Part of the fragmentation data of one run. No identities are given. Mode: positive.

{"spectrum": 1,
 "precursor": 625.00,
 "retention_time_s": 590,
 "productMz": [515.262,411.094,500.295,522.308,478.283,516.267,383.206,544.323,500.798,201.047,522.810,412.095,279.094,623.304,371.163,427.210,278.249,282.222,84.960,413.093,544.824,281.052,276.234,172.170,319.223,601.299,207.033,478.785],
 "abundance": [100,60,45,42,26,26,25,23,23,20,20,20,19,19,17,15,15,14,13,13,12,12,12,11,11,11,11,10]}

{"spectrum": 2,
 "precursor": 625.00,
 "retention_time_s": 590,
 "productMz": [515.262,411.094,522.309,500.295,172.170,516.266,544.321,412.094,383.204,279.095,522.810,201.047,278.248,623.306,371.164,282.222,413.093,302.284,500.796,84.960,281.053,566.336,478.284,544.824,276.232,427.209,497.275,319.223],
 "abundance": [100,70,35,29,29,26,25,24,20,18,17,16,15,15,15,15,15,15,14,14,13,13,13,13,12,12,12,11]}

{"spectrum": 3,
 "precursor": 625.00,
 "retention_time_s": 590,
 "productMz": [515.262,411.095,172.170,412.095,522.307,544.322,516.266,201.047,279.095,383.205,254.249,566.338,413.093,302.285,278.249,371.164,281.052,497.274,427.211,500.295,84.960,282.223,544.825,276.233,207.034,319.224,522.811,623.305],
 "abundance": [100,81,58,26,26,25,24,21,20,19,19,19,18,18,18,17,17,16,16,16,15,15,14,13,13,13,12,12]}

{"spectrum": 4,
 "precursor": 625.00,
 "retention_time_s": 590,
 "productMz": [172.170,515.262,411.094,254.249,279.094,412.095,201.047,516.265,544.320,383.204,566.337,302.285,371.164,278.248,497.273,413.092,522.309,281.052,282.222,84.960,276.233,427.208,415.210,319.225,623.307,98.962,207.032,382.247],
 "abundance": [100,86,80,32,25,25,23,23,20,20,19,18,17,17,17,17,16,16,15,15,15,14,14,14,13,12,12,12]}

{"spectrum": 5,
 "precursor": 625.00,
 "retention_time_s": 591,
 "productMz": [172.170,411.094,515.263,254.249,412.095,279.094,302.285,201.047,278.248,516.267,383.205,415.210,371.163,497.272,282.223,413.093,566.339,84.960,565.350,319.224,173.173,544.321,281.051,276.233,290.249,623.306,314.286,98.962],
 "abundance": [100,58,51,31,19,17,16,15,14,14,14,14,13,13,12,12,11,11,11,11,11,10,10,9,9,9,9,9]}

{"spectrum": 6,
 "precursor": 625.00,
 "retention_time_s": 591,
 "productMz": [172.170,411.094,515.262,254.249,201.047,279.095,415.211,278.249,412.095,371.163,497.273,383.203,302.285,319.224,565.348,84.960,516.267,282.222,566.340,469.351,173.174,281.053,413.092,276.233,290.249,98.962,100.077,207.034],
 "abundance": [100,44,38,34,18,17,15,14,13,13,13,13,12,11,11,11,10,10,10,10,9,9,9,9,8,8,7,7]}

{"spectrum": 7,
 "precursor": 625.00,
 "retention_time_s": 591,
 "productMz": [172.170,411.094,515.262,254.249,201.047,279.094,371.163,278.247,412.096,415.210,383.205,319.224,84.961,565.350,282.223,302.285,497.273,469.351,623.304,173.174,516.265,276.233,314.284,98.962,290.249,610.368,294.222,413.093],
 "abundance": [100,41,38,33,19,18,14,14,14,14,13,12,12,12,11,11,11,11,9,9,9,9,9,9,9,8,8,8]}

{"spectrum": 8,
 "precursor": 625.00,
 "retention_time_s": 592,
 "productMz": [172.170,515.262,411.095,254.249,201.047,279.095,278.248,371.164,319.225,609.375,383.205,497.273,84.960,282.223,276.234,415.210,412.095,302.286,98.962,623.305,294.222,516.267,290.249,314.285,565.349,610.368,173.174,100.076],
 "abundance": [100,49,41,37,23,21,20,19,18,17,17,17,15,15,14,14,13,13,13,13,12,12,12,11,11,11,11,10]}

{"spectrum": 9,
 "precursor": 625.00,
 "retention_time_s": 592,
 "productMz": [172.170,515.262,411.094,279.094,201.047,254.249,278.248,371.163,609.373,319.224,84.960,282.223,497.274,383.204,276.233,623.304,283.224,516.267,290.249,98.962,314.285,294.222,100.076,415.210,589.314,316.301,302.285,412.095],
 "abundance": [100,66,43,37,34,33,31,31,30,25,24,24,23,21,20,19,18,17,17,17,16,16,16,15,14,14,13,13]}

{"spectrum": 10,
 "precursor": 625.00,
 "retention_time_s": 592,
 "productMz": [515.262,172.170,279.095,201.047,371.164,609.373,278.247,411.096,319.223,383.205,84.960,254.249,282.222,497.274,283.224,290.248,98.962,316.300,623.306,276.233,100.076,516.268,294.223,314.286,589.315,475.305,284.237,328.301],
 "abundance": [100,94,62,60,54,52,47,43,43,39,36,33,32,32,29,28,27,27,27,26,25,24,23,23,23,23,22,22]}

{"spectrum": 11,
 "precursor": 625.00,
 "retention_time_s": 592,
 "productMz": [515.262,371.163,279.094,201.047,278.248,609.375,319.225,172.170,84.960,282.222,383.205,290.249,497.274,98.962,276.232,316.300,283.224,589.315,411.094,284.237,264.234,314.286,294.222,623.306,100.076,475.304,280.207,355.246],
 "abundance": [100,62,62,61,55,52,50,45,44,41,39,38,35,35,34,31,30,30,30,29,28,27,27,27,27,26,26,25]}

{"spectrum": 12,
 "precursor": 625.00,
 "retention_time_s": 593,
 "productMz": [515.263,371.163,278.249,201.048,279.095,319.225,609.375,84.960,282.222,98.962,290.249,383.204,276.233,316.301,497.272,100.076,294.222,283.226,355.246,589.316,314.285,623.306,284.237,264.234,365.147,270.222,172.171,264.176],
 "abundance": [100,75,73,70,68,60,55,49,45,41,40,39,38,38,37,35,35,34,32,31,31,30,29,26,26,26,25,24]}

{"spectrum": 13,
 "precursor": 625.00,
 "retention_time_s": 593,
 "productMz": [371.163,201.047,279.094,278.249,515.262,319.225,84.960,282.221,290.249,98.962,497.274,609.377,276.234,383.203,316.300,301.077,264.234,314.285,294.223,100.076,283.223,355.246,264.176,284.237,280.208,321.240,268.208,95.086],
 "abundance": [100,98,95,83,78,76,64,57,52,51,49,48,44,43,40,39,39,38,37,37,36,35,33,33,33,32,30,29]}

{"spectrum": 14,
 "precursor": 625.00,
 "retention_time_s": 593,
 "productMz": [371.163,201.047,279.094,278.249,319.224,84.960,497.275,290.249,515.263,282.222,98.962,276.234,314.286,383.206,100.076,316.302,283.224,284.238,270.223,264.234,516.441,294.223,296.238,328.301,95.086,264.175,280.208,609.373],
 "abundance": [100,95,94,93,78,65,61,59,59,57,51,49,45,44,43,43,39,39,37,37,35,34,34,33,33,32,31,31]}

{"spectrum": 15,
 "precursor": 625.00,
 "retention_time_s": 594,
 "productMz": [279.095,201.047,371.164,278.248,319.223,84.960,282.222,497.273,290.250,98.962,383.206,284.238,276.233,516.443,314.285,100.075,316.300,515.263,264.176,283.223,294.223,264.232,328.302,301.077,280.207,268.207,296.238,326.287],
 "abundance": [100,99,87,79,74,53,52,51,50,49,45,40,39,38,36,35,35,34,34,33,31,30,30,29,28,28,27,25]}

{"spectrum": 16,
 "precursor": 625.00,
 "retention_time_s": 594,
 "productMz": [279.095,201.047,371.164,278.248,319.224,282.222,497.273,84.960,284.237,98.962,290.248,383.206,100.076,314.285,264.177,301.077,276.233,294.223,545.290,280.207,516.442,283.225,316.301,515.265,365.147,109.102,268.207,328.300],
 "abundance": [100,97,85,83,82,60,60,56,49,48,47,44,40,38,37,36,36,34,34,32,31,30,30,29,28,27,27,26]}

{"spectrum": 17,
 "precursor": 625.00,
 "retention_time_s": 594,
 "productMz": [201.047,319.224,279.095,278.249,371.165,290.249,84.960,282.222,284.237,497.273,98.962,383.208,314.285,545.289,100.076,276.234,327.250,294.222,328.303,301.077,283.224,124.088,133.087,264.176,95.085,399.272,296.237,316.300],
 "abundance": [100,97,96,94,93,62,62,57,56,54,48,45,45,42,41,38,36,34,33,32,32,29,28,28,28,27,26,26]}

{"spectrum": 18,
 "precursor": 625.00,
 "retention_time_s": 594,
 "productMz": [278.249,279.094,371.164,319.225,201.047,84.961,290.249,282.222,284.238,98.962,314.285,327.251,100.076,228.233,545.291,497.273,383.204,276.234,399.273,280.208,328.302,283.227,294.223,301.077,133.088,365.147,551.285,264.176],
 "abundance": [100,100,97,96,94,63,62,62,61,51,48,46,45,45,45,45,43,41,39,34,33,33,32,30,30,30,29,29]}

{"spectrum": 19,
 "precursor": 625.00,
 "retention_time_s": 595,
 "productMz": [201.048,278.248,279.095,319.224,228.233,371.164,282.223,84.960,290.248,327.251,399.272,98.962,284.238,551.285,314.286,100.076,589.315,383.206,294.221,276.232,328.300,497.276,429.227,545.282,301.076,133.086,321.238,105.071],
 "abundance": [100,100,98,97,94,83,72,71,64,64,63,60,54,46,44,42,41,39,35,35,34,33,32,32,32,31,31,29]}

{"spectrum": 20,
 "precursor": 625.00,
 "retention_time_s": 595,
 "productMz": [228.233,278.248,319.224,279.095,399.273,327.251,201.048,371.164,84.960,290.249,284.238,282.222,589.315,98.962,551.286,314.285,324.327,100.076,276.234,383.205,268.209,133.088,105.071,270.224,545.292,326.286,301.078,601.301],
 "abundance": [100,73,70,68,61,55,55,51,49,47,40,39,39,38,37,34,33,30,29,28,26,24,23,23,21,21,21,20]}

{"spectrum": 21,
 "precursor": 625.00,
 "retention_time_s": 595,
 "productMz": [228.233,319.225,279.095,201.047,327.251,278.249,324.327,399.273,290.249,589.314,371.165,84.960,98.961,284.237,282.223,268.206,551.283,100.076,314.285,294.224,383.206,296.237,276.233,105.071,133.087,95.086,301.076,590.319],
 "abundance": [100,60,57,55,50,48,47,47,38,36,36,33,26,26,25,22,22,22,21,20,19,17,17,16,16,16,16,15]}

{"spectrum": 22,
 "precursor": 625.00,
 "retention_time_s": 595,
 "productMz": [228.233,324.326,327.251,319.224,278.248,279.094,201.047,399.273,589.316,290.249,371.164,84.960,98.962,268.207,284.239,282.223,551.284,314.285,100.076,133.086,533.253,294.223,124.088,301.077,311.295,328.301,276.233,105.070],
 "abundance": [100,65,52,51,48,47,45,41,35,28,28,28,26,23,21,21,20,19,19,17,17,16,16,16,15,15,15,15]}

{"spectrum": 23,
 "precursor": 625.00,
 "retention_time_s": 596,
 "productMz": [228.233,324.327,319.225,278.248,327.250,279.094,589.315,201.047,371.164,290.249,84.960,399.273,268.206,98.961,282.223,533.253,105.070,551.285,100.077,133.086,311.295,314.285,284.237,383.203,276.234,294.221,409.268,482.258],
 "abundance": [100,85,58,49,48,44,41,37,32,29,28,28,24,24,22,20,20,20,19,18,18,18,16,16,15,15,15,15]}

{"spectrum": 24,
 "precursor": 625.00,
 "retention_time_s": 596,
 "productMz": [228.233,324.326,319.224,327.251,278.248,279.094,201.046,589.314,268.207,290.248,84.960,98.962,105.070,371.163,533.253,482.254,399.271,551.285,314.286,504.270,282.223,325.330,526.282,100.075,276.234,311.296,294.221,301.076],
 "abundance": [100,96,73,56,53,50,46,40,39,35,34,33,32,29,25,24,24,24,24,23,23,22,19,19,19,17,17,17]}

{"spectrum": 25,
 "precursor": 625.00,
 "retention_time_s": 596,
 "productMz": [319.224,324.326,228.233,278.248,201.047,279.094,268.206,105.071,327.250,504.268,526.282,482.256,290.249,98.963,84.960,371.163,589.313,533.254,504.769,551.283,133.086,282.221,548.294,100.076,328.302,314.285,409.267,443.295],
 "abundance": [100,95,86,64,63,61,59,57,57,49,45,41,41,41,36,34,32,31,28,28,27,27,26,24,23,23,22,22]}

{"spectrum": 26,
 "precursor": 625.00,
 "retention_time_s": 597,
 "productMz": [319.225,324.327,268.207,105.070,278.248,526.283,504.269,201.047,279.094,228.233,548.296,482.256,290.248,327.251,443.299,526.784,84.960,504.772,98.962,371.163,570.308,133.087,548.798,282.222,551.284,533.252,592.323,100.077],
 "abundance": [100,85,75,75,69,69,66,61,57,57,53,49,44,44,44,44,42,38,37,35,34,32,32,28,26,26,26,25]}

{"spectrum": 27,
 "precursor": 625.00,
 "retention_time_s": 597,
 "productMz": [319.224,105.070,526.281,548.296,268.206,504.268,278.248,570.310,279.094,443.298,324.326,201.047,526.783,504.770,290.248,482.254,548.796,98.961,327.249,84.960,592.322,371.164,133.086,570.808,551.281,228.233,282.223,314.285],
 "abundance": [100,95,91,88,80,79,65,60,56,55,55,54,52,46,46,43,42,40,39,37,35,35,35,30,30,29,25,24]}

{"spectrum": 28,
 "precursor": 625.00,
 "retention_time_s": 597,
 "productMz": [548.295,526.281,105.070,319.224,570.308,268.206,504.269,443.299,548.797,526.783,278.247,592.320,201.047,570.810,279.094,133.087,290.248,504.771,324.327,614.336,482.255,592.823,371.164,327.250,98.962,527.286,84.960,551.284],
 "abundance": [100,95,94,85,82,77,67,65,57,55,53,53,49,47,46,39,36,35,33,33,32,32,32,30,30,28,28,24]}

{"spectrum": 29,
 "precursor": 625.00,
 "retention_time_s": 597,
 "productMz": [548.295,105.070,526.283,570.309,319.225,592.322,268.207,443.298,548.797,570.811,504.270,201.047,526.784,592.823,279.094,278.249,614.335,133.087,290.248,371.163,324.328,504.771,327.251,614.837,527.279,98.962,84.960,549.300],
 "abundance": [100,88,85,84,67,67,62,56,54,53,48,47,47,45,45,45,43,33,30,29,28,28,27,25,25,25,24,23]}

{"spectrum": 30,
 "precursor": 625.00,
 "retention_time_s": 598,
 "productMz": [570.308,548.296,105.070,592.321,526.283,614.335,268.206,570.810,319.225,548.797,592.823,443.299,324.327,278.249,201.047,614.838,526.785,279.094,133.087,371.165,504.269,290.248,327.251,84.960,98.962,571.312,527.281,593.323],
 "abundance": [100,94,89,79,73,65,59,57,55,54,53,51,47,44,41,40,40,40,37,32,31,31,26,25,25,25,23,22]}

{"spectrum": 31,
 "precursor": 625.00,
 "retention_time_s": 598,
 "productMz": [324.327,570.309,105.070,592.321,548.295,614.334,268.207,592.823,570.812,526.282,548.798,319.224,614.836,278.249,279.095,443.299,133.087,201.047,527.270,371.163,371.277,526.784,290.249,504.270,98.962,593.324,84.960,327.251],
 "abundance": [100,95,86,83,75,71,60,57,55,52,51,47,47,45,41,39,39,37,35,35,31,28,28,26,25,24,24,24]}

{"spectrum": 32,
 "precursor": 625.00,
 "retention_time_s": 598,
 "productMz": [324.326,105.070,592.321,614.335,570.308,548.295,614.837,592.823,527.266,529.364,268.207,325.330,278.248,570.810,371.164,319.225,133.087,526.283,371.277,487.325,279.095,548.798,339.160,201.047,507.384,290.248,593.325,98.962],
 "abundance": [100,42,41,41,36,28,26,25,23,22,22,22,22,22,21,20,19,19,18,17,17,16,16,16,15,13,12,11]}

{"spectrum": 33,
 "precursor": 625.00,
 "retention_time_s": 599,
 "productMz": [324.327,105.070,529.364,325.330,592.322,614.334,371.163,570.308,507.383,487.325,527.263,614.837,548.295,278.249,339.158,133.087,592.823,371.276,526.283,570.810,201.047,279.093,268.207,504.269,319.225,290.249,206.046,548.798],
 "abundance": [100,25,23,23,21,20,17,17,16,15,15,14,14,13,12,12,12,11,11,11,10,10,10,9,9,8,8,8]}

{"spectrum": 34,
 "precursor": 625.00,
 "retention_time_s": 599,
 "productMz": [324.327,529.364,325.330,105.070,507.383,527.267,371.164,614.333,487.325,339.159,592.323,504.270,570.308,526.282,548.297,133.087,482.256,278.248,279.094,614.837,201.047,592.824,206.047,371.276,570.811,290.249,504.770,319.224],
 "abundance": [100,23,22,19,15,15,14,12,12,12,11,11,10,10,10,9,9,9,8,8,8,7,7,7,6,6,6,6]}

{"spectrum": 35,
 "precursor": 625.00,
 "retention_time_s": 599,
 "productMz": [324.326,529.365,325.329,105.070,507.383,371.163,526.283,504.269,527.267,548.296,339.158,487.325,482.256,570.308,592.322,133.087,504.771,614.335,526.784,278.249,548.797,531.355,206.046,279.094,201.047,530.368,570.811,482.758],
 "abundance": [100,24,22,20,17,16,15,15,14,13,12,11,11,10,8,8,8,8,8,8,7,7,7,7,7,6,6,6]}

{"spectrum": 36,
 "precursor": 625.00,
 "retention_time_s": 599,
 "productMz": [324.327,105.070,526.282,504.269,529.364,548.296,325.330,371.163,507.383,570.309,339.158,527.271,482.257,526.784,548.797,504.770,531.353,592.323,487.326,614.335,570.810,133.087,278.248,279.094,592.823,201.047,482.758,206.046],
 "abundance": [100,28,26,24,23,21,21,21,16,16,15,15,14,14,13,13,11,11,11,10,9,9,8,8,7,7,7,7]}

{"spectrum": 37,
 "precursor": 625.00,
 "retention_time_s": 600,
 "productMz": [324.327,105.070,526.282,548.296,570.308,504.269,371.163,548.797,526.783,529.364,592.322,482.256,339.159,325.330,531.352,570.810,504.771,527.273,507.383,592.823,614.334,133.087,279.094,614.836,278.248,201.046,482.758,365.146],
 "abundance": [100,51,48,45,37,37,36,28,28,24,24,22,22,22,22,20,20,19,18,17,16,12,12,12,11,11,11,11]}

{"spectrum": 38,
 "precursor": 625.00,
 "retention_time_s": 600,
 "productMz": [105.070,324.327,548.295,526.283,570.308,371.163,504.270,592.321,548.797,526.784,570.810,614.335,592.823,339.159,531.352,504.771,482.256,527.277,614.836,325.330,529.364,549.298,365.146,133.087,571.311,279.095,507.382,201.047],
 "abundance": [100,100,99,91,86,66,66,62,58,52,51,43,40,38,37,37,31,30,27,22,21,21,20,19,19,19,18,17]}

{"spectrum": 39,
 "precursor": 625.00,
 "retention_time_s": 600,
 "productMz": [105.070,548.296,570.308,526.282,592.321,371.163,548.797,570.810,614.336,504.269,324.327,526.784,592.824,614.837,531.351,339.158,504.771,527.278,571.311,575.377,549.299,482.256,365.146,593.326,133.087,278.248,415.303,201.047],
 "abundance": [100,97,92,80,78,62,59,57,56,50,49,47,47,39,33,29,29,23,22,21,21,19,19,19,18,15,14,14]}

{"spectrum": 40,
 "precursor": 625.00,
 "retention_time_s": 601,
 "productMz": [570.309,105.070,548.296,592.322,614.334,371.163,526.282,570.810,592.824,548.797,614.837,526.784,504.270,575.377,339.158,531.351,571.311,593.325,527.280,324.327,504.771,615.338,365.146,549.299,133.087,415.304,279.094,227.201],
 "abundance": [100,99,96,89,67,66,66,62,59,53,45,39,35,29,27,24,23,23,21,21,21,20,20,20,17,15,14,14]}

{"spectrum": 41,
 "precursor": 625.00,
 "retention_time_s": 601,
 "productMz": [570.309,105.070,592.322,614.335,548.295,371.163,592.823,570.810,614.836,548.798,526.283,575.377,526.784,615.337,593.326,365.147,571.311,504.270,339.159,133.087,527.278,549.299,227.201,531.351,415.304,619.403,279.094,504.771],
 "abundance": [100,96,94,82,76,68,63,61,53,50,50,40,31,24,24,23,23,22,22,17,16,16,16,16,16,15,13,13]}

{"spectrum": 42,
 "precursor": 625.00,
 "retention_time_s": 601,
 "productMz": [592.322,614.335,570.309,105.070,371.163,548.296,592.824,614.837,570.811,575.377,548.798,526.282,619.404,365.146,615.337,593.326,339.159,227.201,526.784,571.312,133.087,201.047,279.094,504.269,278.248,576.382,415.303,549.299],
 "abundance": [100,97,94,94,86,67,61,61,58,48,42,36,31,27,26,26,25,21,20,20,19,16,16,15,15,14,14,14]}

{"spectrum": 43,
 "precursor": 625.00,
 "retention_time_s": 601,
 "productMz": [371.163,614.334,592.322,105.070,570.308,614.836,592.823,619.403,575.377,548.295,570.810,365.146,548.798,227.201,615.337,526.283,593.325,339.159,133.086,279.094,372.167,278.248,571.312,424.146,201.047,620.406,290.249,576.381],
 "abundance": [100,92,86,84,73,58,56,52,48,45,44,30,29,26,24,23,23,20,18,18,17,17,17,16,16,15,14,13]}

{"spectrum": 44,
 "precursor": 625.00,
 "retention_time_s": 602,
 "productMz": [371.163,614.335,619.403,105.070,592.322,570.310,614.837,592.823,575.377,365.146,227.201,570.811,548.296,615.338,620.407,279.095,372.166,201.047,593.326,278.248,424.145,133.087,339.159,548.797,459.330,290.248,526.283,571.312],
 "abundance": [100,67,60,58,56,43,41,36,35,30,28,25,24,19,18,18,17,16,15,15,15,14,14,13,13,13,11,11]}

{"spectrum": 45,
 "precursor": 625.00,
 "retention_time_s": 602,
 "productMz": [371.164,619.404,614.335,105.070,592.321,227.201,365.146,614.836,570.309,575.377,620.407,592.823,372.166,278.249,483.369,459.329,279.094,424.146,201.047,290.249,570.811,615.335,339.160,406.173,133.087,548.296,98.962,593.324],
 "abundance": [100,62,41,36,31,30,30,25,23,21,18,18,18,17,16,16,16,15,15,13,13,13,13,12,11,11,8,8]}

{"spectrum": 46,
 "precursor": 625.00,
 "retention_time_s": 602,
 "productMz": [371.163,619.403,227.201,365.147,483.369,105.070,614.335,459.330,278.248,372.167,592.323,279.094,201.047,620.407,424.145,290.249,614.836,575.378,570.310,406.173,339.160,98.962,592.825,615.332,551.283,84.960,133.087,484.374],
 "abundance": [100,55,32,32,29,23,22,19,18,18,17,17,16,16,16,13,13,12,11,11,10,9,9,9,9,9,8,8]}

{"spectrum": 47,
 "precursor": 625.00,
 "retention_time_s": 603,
 "productMz": [371.163,619.403,483.369,227.201,365.146,459.329,372.167,278.249,279.094,424.146,201.047,290.249,105.070,620.406,614.335,551.283,406.173,98.962,484.372,615.320,443.242,429.226,390.196,84.960,529.278,592.321,614.837,100.076],
 "abundance": [100,39,36,31,29,18,17,17,16,16,14,13,12,12,11,10,10,10,9,9,9,8,8,8,8,8,7,7]}

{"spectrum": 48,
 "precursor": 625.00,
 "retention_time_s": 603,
 "productMz": [371.163,483.368,227.202,365.147,619.403,372.167,279.094,278.248,201.047,424.146,459.329,290.249,615.318,551.284,131.086,443.241,98.962,484.373,429.227,406.173,105.071,84.961,503.354,427.213,433.257,529.278,91.054,319.221],
 "abundance": [100,38,31,28,25,18,18,16,15,15,14,13,11,11,11,11,11,10,10,9,8,8,8,7,7,7,7,7]}

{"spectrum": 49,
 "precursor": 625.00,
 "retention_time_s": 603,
 "productMz": [371.163,483.369,227.202,365.146,278.248,372.167,279.094,201.047,131.086,424.146,619.404,290.249,615.317,551.283,443.239,503.355,98.962,429.225,91.055,459.329,406.173,529.278,484.372,527.263,100.076,84.960,173.133,433.258],
 "abundance": [100,34,30,28,17,17,17,16,15,14,14,14,13,13,12,11,10,10,10,10,9,9,9,8,8,8,7,7]}

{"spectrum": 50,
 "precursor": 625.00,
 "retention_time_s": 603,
 "productMz": [371.163,365.147,227.201,483.368,279.094,131.086,372.167,503.355,201.047,278.249,551.282,290.249,443.239,527.262,424.145,615.314,91.055,98.962,429.225,529.279,173.133,427.211,406.173,84.960,459.328,484.373,258.129,100.076],
 "abundance": [100,26,25,24,18,18,17,16,16,15,15,15,15,13,13,12,11,11,9,9,9,8,8,7,7,7,7,6]}

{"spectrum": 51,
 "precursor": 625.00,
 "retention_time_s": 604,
 "productMz": [371.163,365.146,527.262,227.200,131.086,372.167,279.095,443.238,551.284,278.248,503.354,615.315,290.249,201.047,483.368,424.147,98.962,91.055,529.277,429.227,84.960,173.133,406.172,100.076,115.055,427.209,282.223,328.301],
 "abundance": [100,27,23,22,20,18,17,17,16,16,16,16,16,14,14,12,11,11,9,8,8,7,7,7,7,7,7,7]}

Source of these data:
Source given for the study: cover crops
Preparation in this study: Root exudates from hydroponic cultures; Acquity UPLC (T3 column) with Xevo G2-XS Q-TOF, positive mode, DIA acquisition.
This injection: material: root exudate; method: UPLC T3 column, positive mode, Q-TOF DIA; setting: hydroponic
Study: CoverCrop RootExudates LCMS/MS DIA
